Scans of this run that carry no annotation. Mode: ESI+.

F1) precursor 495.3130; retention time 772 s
85.0949:26 89.0594:71 123.9365:28 222.2156:32 240.1594:33 279.2607:52 283.1736:100 325.1965:38 369.9600:26 376.2478:44 415.3302:39 455.2961:29 457.3481:26 477.2610:48

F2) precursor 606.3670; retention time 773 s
85.1012:18 89.0566:21 89.0636:36 124.0823:16 133.0837:51 133.0903:88 177.1135:50 463.2324:16 490.0697:22 576.3785:100 576.4006:50 576.8824:80 577.3622:17 577.3959:58

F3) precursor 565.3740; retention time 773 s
99.1208:20 133.0898:100 135.1085:21 144.0773:52 144.0857:43 161.1161:26 169.2002:26 177.1071:29 403.3614:48 414.2932:25 422.2368:23 441.8063:43 471.3277:21 527.3853:38

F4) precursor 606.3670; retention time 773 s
85.1039:10 87.0439:16 89.0554:12 89.0589:32 124.0790:18 133.0854:49 133.0942:29 177.1126:23 385.3707:14 554.8807:11 576.3830:45 576.8743:50 576.8996:100 577.3875:83

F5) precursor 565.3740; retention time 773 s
89.0562:58 133.0892:92 144.0743:100 151.1152:62 166.0880:90 177.1140:64 177.1210:100 188.1099:76 221.1426:73 370.8905:72 377.2206:57 499.3579:87 519.0930:76 532.3508:52

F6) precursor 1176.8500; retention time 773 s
140.0670:59 213.8016:62 368.9873:85 554.3714:74 576.3795:62 695.4479:82 742.9025:74 814.9860:51 816.5472:54 870.9927:64 902.8757:51 916.8903:77 935.6967:100 1135.3108:82

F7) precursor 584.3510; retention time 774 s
85.1035:26 89.0571:35 89.0635:39 117.0866:25 133.0869:79 155.1010:38 155.1069:49 177.1162:71 221.1419:53 417.3727:31 554.3762:59 554.8679:100 555.3837:41 569.8752:35

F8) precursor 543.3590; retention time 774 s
83.0860:31 89.0601:72 133.0820:35 133.0889:76 144.0748:56 166.0875:38 166.0975:36 177.1104:100 188.0990:26 435.2171:57 513.3997:28 525.3029:78 525.4318:26 526.3071:53

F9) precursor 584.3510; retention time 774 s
80.0562:17 89.0593:49 124.0797:16 133.0837:96 133.0947:18 283.1958:12 515.4157:15 548.7039:21 554.3772:100 554.8599:20 554.8749:67 555.3693:51 555.8565:13 555.8775:13

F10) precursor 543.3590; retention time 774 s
86.1090:48 89.0610:100 97.1010:52 117.0930:50 133.0839:45 133.0910:48 133.0985:64 166.1049:51 257.1174:39 420.2393:46 438.3179:38 444.3149:39 471.3445:40 526.3195:51

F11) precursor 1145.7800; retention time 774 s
351.2074:40 403.9069:100 636.3495:42 829.3035:40 917.0928:82 1000.3345:45 1126.3011:53

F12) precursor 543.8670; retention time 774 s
85.1035:46 89.0616:39 133.0849:100 177.1141:31 177.1263:55 188.1091:31 333.1826:34 366.2588:72 375.1989:31 422.2565:35 465.2537:31 483.3601:43 510.3425:42 525.2881:31

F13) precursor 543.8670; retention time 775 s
133.0817:32 144.0702:24 144.0816:100 166.0845:23 181.1057:23 211.1228:27 296.1406:23 378.2368:30 419.2296:25 421.2295:29 441.3125:29 465.2726:24 525.3165:21 527.3222:24

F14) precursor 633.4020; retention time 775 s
227.2041:58 342.3095:42 407.4416:100 468.2173:40 481.5740:42 492.4906:40 515.2521:68 631.2720:42

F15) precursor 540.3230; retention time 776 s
80.0531:28 89.0552:41 89.0645:37 155.1020:39 199.1269:26 219.2137:31 327.2038:57 405.3943:29 436.7812:26 464.2437:26 510.3317:30 510.3634:50 510.8366:26 511.3563:100

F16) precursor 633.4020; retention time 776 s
339.1819:37 434.3085:44 440.1999:66 498.7879:79 592.9825:60 604.9771:100 615.5034:38

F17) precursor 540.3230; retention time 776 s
102.0660:35 124.0849:25 133.0867:100 177.1152:36 199.1252:26 387.0495:34 424.2155:24 425.2262:21 446.2426:21 500.3700:22 510.3378:31 510.3526:89 510.8474:41 511.3400:87

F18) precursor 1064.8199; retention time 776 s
89.0636:2 341.3346:2 517.4575:1 607.1151:1 658.4416:1 816.5421:1 889.6156:2 947.5525:1 993.5111:3 997.7024:18 997.9479:1 998.7186:2 1020.7283:2 1064.8059:100

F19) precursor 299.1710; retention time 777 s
93.0731:3 160.0700:4 161.1005:2 173.1099:6 185.1044:4 210.1017:4 211.1129:100 211.1488:3 212.1190:12 225.1272:22 229.1248:3 239.1409:3 240.1490:3 281.1841:8

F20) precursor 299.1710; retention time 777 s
85.0666:9 93.0763:19 153.0842:17 156.1008:9 171.0907:8 171.1251:45 197.0955:14 199.1146:34 211.1084:100 211.1181:85 213.1287:13 225.1233:25 226.1433:11 282.2004:13

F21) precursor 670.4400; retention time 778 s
669.9454:2 670.4542:100

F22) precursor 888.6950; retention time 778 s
89.0599:1 133.0869:3 133.0990:3 219.1275:1 354.2288:1 441.2657:1 744.0612:1 821.5906:1 843.5255:1 843.6238:2 844.6502:2 846.5684:1 870.4734:1 888.7020:100

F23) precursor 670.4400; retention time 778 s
669.9464:1 670.4531:100

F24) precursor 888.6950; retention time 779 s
133.0863:4 177.1146:2 265.1783:1 297.3133:2 307.1762:1 341.3442:2 481.2983:1 595.2657:1 747.6796:1 756.5286:2 843.6448:9 844.6420:2 844.6718:1 888.6984:100

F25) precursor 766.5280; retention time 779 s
186.1200:1 235.0099:1 245.1695:1 300.2168:1 401.8715:1 490.2303:1 590.5237:4 615.3517:1 620.8392:1 659.8910:1 677.7254:1 743.4637:1 749.5251:1 766.5375:100

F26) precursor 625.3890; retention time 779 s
97.1030:44 175.1349:73 282.2151:65 297.2010:69 343.0992:44 369.1680:44 387.2329:45 423.2163:80 429.2945:73 440.1060:45 580.3691:49 583.3493:100 590.5831:82 603.9418:67

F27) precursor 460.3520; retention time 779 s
80.9431:49 119.0907:49 163.1542:56 188.9703:91 203.0837:47 209.1916:63 217.1987:100 279.2161:51 287.1306:77 359.2808:84 361.3121:65 375.2145:47 443.4123:77 458.0804:53

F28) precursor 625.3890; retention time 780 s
144.0781:7 213.0224:10 249.1843:4 365.1885:6 388.2386:5 501.4385:4 558.8348:4 571.4998:4 576.0381:5 581.4235:4 589.4698:5 589.4897:5 608.5319:5 625.3928:100

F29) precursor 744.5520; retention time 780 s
237.1630:2 244.2300:4 550.5193:100 551.5184:22 551.5374:15 552.5485:2 568.5300:93 569.5341:30 708.5635:3 726.5699:4 727.5549:5

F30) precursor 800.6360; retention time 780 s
133.0866:7 175.0993:2 178.1171:3 254.0936:3 263.1607:2 265.1605:3 265.1790:2 341.3487:7 385.3864:2 693.4729:2 755.6000:6 756.6059:3 766.5266:2 800.6470:100

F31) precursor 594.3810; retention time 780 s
117.0902:37 187.1225:47 293.1666:73 298.2008:41 300.2081:43 352.2300:53 380.7501:87 403.7409:43 477.3175:46 497.3284:63 531.4749:39 551.3029:100 562.0074:46 562.8542:46

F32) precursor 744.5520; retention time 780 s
244.2274:5 324.3207:4 532.5123:2 550.5200:100 551.5234:33 568.5305:78 569.5309:30 726.5446:4 727.5586:3

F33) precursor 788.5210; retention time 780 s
174.0315:1 204.1605:2 212.1471:1 233.1691:1 252.2574:1 358.0765:1 386.7787:1 524.6549:1 568.5269:2 685.0457:1 744.2409:1 744.5419:1 782.8185:1 788.5281:100

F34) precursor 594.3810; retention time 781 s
117.0928:48 211.1136:64 265.2613:56 278.1941:91 281.1689:40 281.1911:70 396.1940:62 415.2674:98 417.7686:40 459.4171:48 479.4701:61 538.8558:49 553.4271:59 594.3771:100

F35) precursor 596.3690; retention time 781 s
132.9875:33 255.2203:100 279.1771:48 281.1945:54 313.1754:35 339.1697:49 377.3495:47 387.1610:32 513.0087:32 521.3257:41 552.5079:41 578.3633:32 578.4262:36 579.3843:64

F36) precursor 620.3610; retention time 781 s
149.0319:6 149.1348:5 269.2332:6 283.2098:5 354.1744:6 541.3513:11 543.4171:7 558.4505:7 559.4826:4 567.2832:7 579.4210:4 585.4075:5 600.7228:4 620.3694:100

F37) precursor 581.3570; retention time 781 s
118.9641:52 233.1764:50 281.1950:98 298.2008:75 334.3360:47 335.2231:52 389.2405:100 409.3716:44 411.2292:58 452.1205:50 469.3680:48 495.1668:50 506.3037:66 518.4518:55

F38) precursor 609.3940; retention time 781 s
89.0621:83 117.9624:57 126.1383:54 188.1152:76 201.0984:67 282.2078:76 282.2884:96 283.2627:72 295.1695:80 295.1821:55 545.3716:54 559.5897:67 564.4718:52 569.3828:100

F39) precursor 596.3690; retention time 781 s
187.1090:42 241.1741:31 279.1745:100 297.1877:45 327.2088:73 335.1688:29 355.1300:31 373.2982:31 439.1902:30 514.9655:37 515.0093:33 524.3505:51 559.3767:28 578.4552:31

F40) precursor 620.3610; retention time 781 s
186.1245:23 218.1702:32 238.8332:100 247.0826:35 300.1791:24 344.2485:23 432.1449:22 438.2892:23 481.3048:22 491.2364:34 556.4919:27 561.3437:31 569.3692:29 602.2418:28

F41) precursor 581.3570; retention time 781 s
182.1229:46 211.1136:58 281.1921:100 282.2033:47 299.1994:37 349.1724:38 453.4492:35 455.3588:35 457.3653:47 499.4579:47 541.3566:37 545.3821:38 547.4238:62 567.0391:51

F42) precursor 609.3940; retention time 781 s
87.0493:89 117.0897:69 175.1347:53 224.1257:62 228.2014:100 336.1741:56 350.1929:51 350.9173:49 372.2406:60 376.1116:84 440.2737:53 467.0330:47 473.3003:73 577.5179:93

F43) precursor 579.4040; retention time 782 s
194.7921:28 221.1487:19 279.1719:35 280.1855:23 351.2654:15 363.2433:30 381.2579:80 382.2595:38 391.2702:13 391.2987:19 408.7590:20 409.2788:14 409.3016:100 410.3029:17

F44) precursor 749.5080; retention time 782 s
235.1326:38 311.2985:49 385.2293:37 433.2354:51 445.2012:63 613.4066:43 646.4449:43 686.6221:43 694.4656:100 721.4579:68 721.4846:65 723.4661:40 726.7550:60 742.0314:63

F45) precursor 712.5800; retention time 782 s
89.0583:9 133.0866:37 177.1128:7 211.1092:8 221.1408:10 341.3663:12 434.4017:23 541.8000:7 667.5214:7 667.5511:21 668.4352:8 668.4637:13 668.5426:28 712.5877:100

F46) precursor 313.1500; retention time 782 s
143.0998:10 175.0783:6 196.0873:5 208.0842:5 211.1082:100 211.1187:74 212.1131:33 229.1274:5 239.1631:14 252.1557:5 262.1335:6 271.1355:5 277.1644:13 295.1633:9

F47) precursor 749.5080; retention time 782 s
113.0619:2 191.1545:4 210.1464:4 233.1706:2 503.4107:2 506.3291:2 561.9086:2 636.8399:2 650.4871:3 665.1058:3 689.5254:2 697.6300:5 722.0054:2 749.5164:100

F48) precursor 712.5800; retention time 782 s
89.0572:39 117.0909:62 134.0891:25 177.1099:100 210.1566:52 221.1311:25 265.1747:40 353.2236:37 385.3758:31 415.2469:27 545.3195:41 661.4018:26 667.5220:45 667.5526:31

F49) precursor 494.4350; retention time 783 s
98.0948:4 100.1113:6 109.0974:3 138.1260:7 194.1892:13 208.2108:5 302.2816:4 358.3472:5 358.3555:10 376.3589:100 377.3512:7 377.3727:8 383.2159:5 388.2559:7

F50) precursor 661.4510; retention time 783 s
281.2013:65 336.1880:57 344.2205:55 363.2226:55 394.2336:53 421.2467:60 447.4195:95 456.2736:62 499.3109:68 526.3421:100 579.9255:52 582.3886:60 620.3670:68 657.9533:82

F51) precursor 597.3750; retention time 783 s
117.0952:12 133.0864:29 134.0901:15 177.1126:18 187.1120:15 209.1350:10 259.1360:16 279.1739:100 281.1973:11 297.1844:48 300.2138:12 313.1910:12 315.1890:18 597.3714:24

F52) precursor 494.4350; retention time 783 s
166.1578:13 167.1710:10 180.1753:9 229.0570:11 266.1880:8 286.9506:9 348.3652:18 351.2056:13 358.3484:9 376.3551:100 377.3577:44 377.3722:12 396.3461:8 459.4058:10

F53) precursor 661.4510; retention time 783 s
101.0757:55 125.0955:33 170.0994:73 203.1640:50 265.1085:66 343.6714:52 346.1910:37 382.2182:52 387.2295:33 447.3318:67 560.4907:37 587.8958:45 602.7314:78 634.4104:100

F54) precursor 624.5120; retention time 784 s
89.0618:69 133.0859:63 133.0926:100 177.1062:29 177.1173:39 213.2216:30 385.3730:47 403.1927:23 547.0810:39 566.3789:27 579.4805:54 580.4888:28 607.5145:31 624.5027:42

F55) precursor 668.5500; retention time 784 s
89.0571:49 117.0599:48 133.0842:68 133.0949:46 165.0992:66 169.1982:61 220.7463:55 323.1682:46 350.1776:47 351.1947:46 371.2260:47 371.2378:65 579.5137:71 624.5052:100

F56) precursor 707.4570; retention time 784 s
117.0918:100 118.0979:20 175.1309:61 175.1417:51 233.1649:35 291.2268:27 414.0224:20 503.3849:23 538.2393:27 573.3344:20 580.3378:20 606.6048:33 679.7725:28 689.5154:31

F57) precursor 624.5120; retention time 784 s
130.0449:44 133.0860:79 189.0922:43 239.1481:31 323.1701:40 327.2022:58 342.3749:30 346.9193:31 375.7360:39 445.4112:41 457.3667:32 579.4946:100 580.5025:36 585.8722:30

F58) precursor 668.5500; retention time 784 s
89.0622:59 111.1193:55 117.0525:43 117.0931:55 177.1186:70 207.8067:72 210.1515:98 245.1695:41 283.1747:38 329.1534:45 455.3899:70 457.2967:48 539.3549:42 668.5556:100

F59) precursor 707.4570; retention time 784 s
117.0893:13 175.1335:4 233.1766:3 397.1323:3 419.3171:6 437.2928:2 451.2825:2 465.3528:5 484.3584:2 523.2476:3 661.4347:2 663.4497:5 689.1296:4 707.4637:100

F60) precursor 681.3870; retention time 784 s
101.0508:24 182.1252:22 210.1467:36 228.2032:25 311.2963:25 358.1667:22 427.1929:28 428.2436:50 544.8559:100 550.4242:36 566.0324:23 635.1295:25 641.3525:32 660.1018:26

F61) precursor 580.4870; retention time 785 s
89.0581:52 89.0654:31 133.0886:62 185.0978:46 210.1501:33 235.1332:38 281.1873:34 283.1714:47 438.3166:37 497.2825:40 535.4436:33 535.4720:100 540.4043:36 563.3795:38

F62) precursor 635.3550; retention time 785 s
100.1142:20 207.0872:27 210.1783:20 250.0744:30 293.1778:58 337.1766:34 433.2480:21 439.3706:28 495.8620:100 545.1826:20 570.1290:91 579.4493:42 608.3958:76 617.4154:21

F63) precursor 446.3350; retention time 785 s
95.0864:43 99.1164:52 125.0975:55 133.0842:75 151.0921:45 159.0099:55 207.1042:48 219.0360:57 253.1490:100 314.2103:52 329.1992:45 364.9349:57 405.3118:43 428.3598:64

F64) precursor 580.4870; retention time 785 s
113.1339:20 133.0880:100 175.1019:22 177.1147:39 198.2312:27 234.1752:21 281.1932:58 341.3477:24 383.2822:21 438.3281:23 455.9571:25 535.4599:36 536.4626:43 554.3472:26

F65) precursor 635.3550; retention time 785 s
229.1231:32 313.1792:40 313.1943:100 366.4173:38 393.3477:98 409.1727:43 418.2594:43 500.3822:32 521.2487:31 594.3545:53 596.6997:32 604.9448:35 608.3455:56 620.3036:31

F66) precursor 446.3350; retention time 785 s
68.0516:50 73.0453:59 95.0839:65 137.0914:43 201.1606:46 229.0632:67 278.1339:48 283.1234:43 289.1731:43 343.1189:50 350.1351:100 365.2008:48 405.2738:52 406.3061:52

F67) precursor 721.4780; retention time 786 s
254.8166:1 283.2711:1 323.2113:1 343.1812:1 365.3102:1 411.3445:1 438.2464:1 464.3982:1 543.9802:1 567.0288:1 603.4840:1 675.4236:2 677.5737:1 721.4882:100

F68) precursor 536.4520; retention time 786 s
111.1171:28 133.0964:56 152.1465:29 184.9820:40 223.0722:73 267.2679:29 281.0479:100 283.2761:27 307.6809:56 347.2872:38 449.2593:24 449.2929:66 492.4466:37 500.4396:40

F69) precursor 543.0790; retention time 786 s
262.1201:63 281.2049:100 301.1958:76 302.1246:79 373.1111:61 410.1717:55 413.2537:79 414.1860:79 459.2566:76 472.3880:66 496.4112:63 507.2460:63 525.5333:79 541.2635:61

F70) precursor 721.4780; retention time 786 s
117.0942:1 311.1593:1 448.2536:1 501.4402:1 534.8364:1 580.5163:1 601.5054:1 632.4080:1 632.7095:2 637.9608:1 653.4016:1 665.4425:1 677.4608:1 721.4887:100

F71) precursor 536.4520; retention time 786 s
89.0610:80 133.0826:41 147.0648:39 223.0592:47 239.1613:60 277.0651:50 279.1288:53 318.2050:43 449.3023:100 492.4362:33 492.4521:46 495.3339:54 495.9977:40 536.4522:98

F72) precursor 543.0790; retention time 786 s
115.0574:48 122.9265:56 123.1136:41 261.1101:44 279.2357:35 293.1524:46 312.3054:43 325.2065:35 403.2659:50 445.3774:33 478.2879:37 507.3630:70 510.3451:35 516.2715:100

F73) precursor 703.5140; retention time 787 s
132.0756:21 262.1595:30 265.1953:23 265.2741:21 273.1862:70 315.1580:42 339.3481:21 361.0301:59 395.2983:30 429.0084:21 504.3404:21 571.3840:26 643.5496:37 703.5046:100

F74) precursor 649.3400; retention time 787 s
82.0309:49 101.0557:75 149.1049:73 281.1873:49 313.2005:40 325.1812:62 337.1890:45 403.3001:56 481.2426:51 519.3466:44 544.7416:58 595.4002:73 634.3336:100 637.4562:44

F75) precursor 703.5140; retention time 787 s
115.0745:51 173.0983:43 199.1708:50 251.1977:43 281.1889:40 287.9440:40 291.2114:51 337.1799:37 339.1906:46 425.3577:54 468.3102:46 577.3745:60 607.4952:100 657.4029:43

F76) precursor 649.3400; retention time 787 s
113.1117:6 165.0483:6 166.1342:9 211.1120:11 239.1574:7 281.3035:7 385.3527:8 406.8040:16 463.2597:8 491.3066:8 538.3093:6 547.4736:7 587.3409:6 649.3398:100

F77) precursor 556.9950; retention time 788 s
89.0609:26 99.1192:33 135.1020:25 145.1023:83 195.1234:25 211.1073:27 247.9502:25 261.1348:48 369.2729:22 401.4081:32 460.3113:21 474.9600:100 517.3757:23 520.3318:21

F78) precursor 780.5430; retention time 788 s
115.0736:57 117.0942:49 157.1198:38 204.1402:51 223.1604:41 270.6980:47 411.2762:43 444.8142:47 571.4811:43 580.8151:47 677.5787:100 698.9786:49 719.6300:40 774.8984:62

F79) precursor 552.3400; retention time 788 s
59.0515:11 70.0760:9 110.1088:18 138.0899:10 155.0727:10 175.1327:9 237.1221:10 282.2514:11 315.1961:11 327.2900:10 465.2816:10 470.7589:10 507.3600:11 552.3483:100

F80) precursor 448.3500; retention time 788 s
83.0862:29 97.1012:57 107.0869:29 119.0171:29 133.1039:32 161.1398:50 191.1376:39 207.9876:29 237.1646:32 264.1556:31 305.2780:29 361.1444:31 407.3354:100 431.2635:42

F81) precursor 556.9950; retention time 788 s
95.0834:41 132.0912:59 133.0980:41 199.0719:43 209.2228:37 251.1991:37 263.2376:43 265.1595:41 279.0984:51 283.1378:37 299.1536:45 316.7007:37 373.2084:57 516.2339:100

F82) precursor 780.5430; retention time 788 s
126.0931:40 155.1055:55 175.1384:65 281.1939:40 442.1948:48 526.0892:37 531.3017:37 553.5161:43 563.4954:40 566.4463:37 590.5165:71 648.8724:68 763.5142:100 763.5617:63

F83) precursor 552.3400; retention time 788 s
59.0570:31 165.1614:36 178.0042:40 179.1414:33 210.1570:28 240.2418:45 336.2466:48 353.0483:100 496.3305:32 512.2345:33 513.1617:39 517.3442:41 517.3887:31 526.5090:32

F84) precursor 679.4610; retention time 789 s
199.1894:58 239.1503:43 323.2890:43 336.2285:69 349.2352:55 401.3131:46 424.2456:46 431.1426:53 455.3869:58 491.3422:50 499.2198:91 509.3604:100 565.3273:46 624.3874:50

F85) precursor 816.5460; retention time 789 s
97.0685:1 102.1397:2 123.0852:1 147.0805:1 269.1843:1 281.0496:2 309.1757:1 590.5402:2 602.5906:3 621.0587:1 635.2243:1 733.6223:1 785.6449:1 816.5480:100

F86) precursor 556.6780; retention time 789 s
131.0781:46 133.0773:60 133.0869:96 189.0881:56 221.1402:100 223.0281:48 265.1552:42 274.1790:48 327.2772:42 364.7274:58 371.1659:42 372.1499:40 424.2760:50 516.2167:44

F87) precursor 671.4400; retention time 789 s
101.0658:16 121.0679:8 127.1515:7 147.1026:10 210.1592:14 214.1372:7 389.2612:9 417.3748:9 486.3029:10 495.3409:8 505.3382:10 621.8680:12 664.4099:9 671.4442:100

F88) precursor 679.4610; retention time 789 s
251.1953:45 327.1367:26 339.2042:51 349.2442:50 477.3553:28 481.3373:100 509.3402:76 520.3643:36 547.3880:29 550.5006:26 563.1603:30 578.2198:26 617.4852:34 658.4438:31

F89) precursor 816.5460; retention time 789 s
115.0741:1 176.1236:1 185.1190:2 234.1749:1 281.0460:2 283.2054:1 357.0940:2 382.2820:1 407.3115:1 483.3350:1 490.4372:1 539.3610:1 570.4188:1 816.5477:100

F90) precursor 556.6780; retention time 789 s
89.0639:88 95.0858:67 131.0856:53 133.0825:100 134.0872:58 165.1290:49 195.1253:67 287.1200:47 290.1632:47 399.9790:63 401.2629:47 402.3421:49 419.3957:49 539.3901:47

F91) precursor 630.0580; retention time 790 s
80.9516:39 158.0939:41 177.1247:44 293.1856:75 315.1939:49 321.2312:47 346.0311:54 352.1387:42 409.2026:53 499.3235:42 557.4531:100 584.9681:41 613.5432:83 625.6913:44

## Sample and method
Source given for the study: cover crops
Study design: Root exudates of about 19 cover crop species were profiled by untapped LC-MS/MS in data-dependent acquisition mode. Each species has about three replicates, alongside pooled QC and blank samples. The design supports comparing exudate profiles between species.
Preparation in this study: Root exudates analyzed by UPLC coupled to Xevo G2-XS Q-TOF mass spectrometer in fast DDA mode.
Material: root exudate
Project: CoverCrop RootExudates LCMS/MS DDA
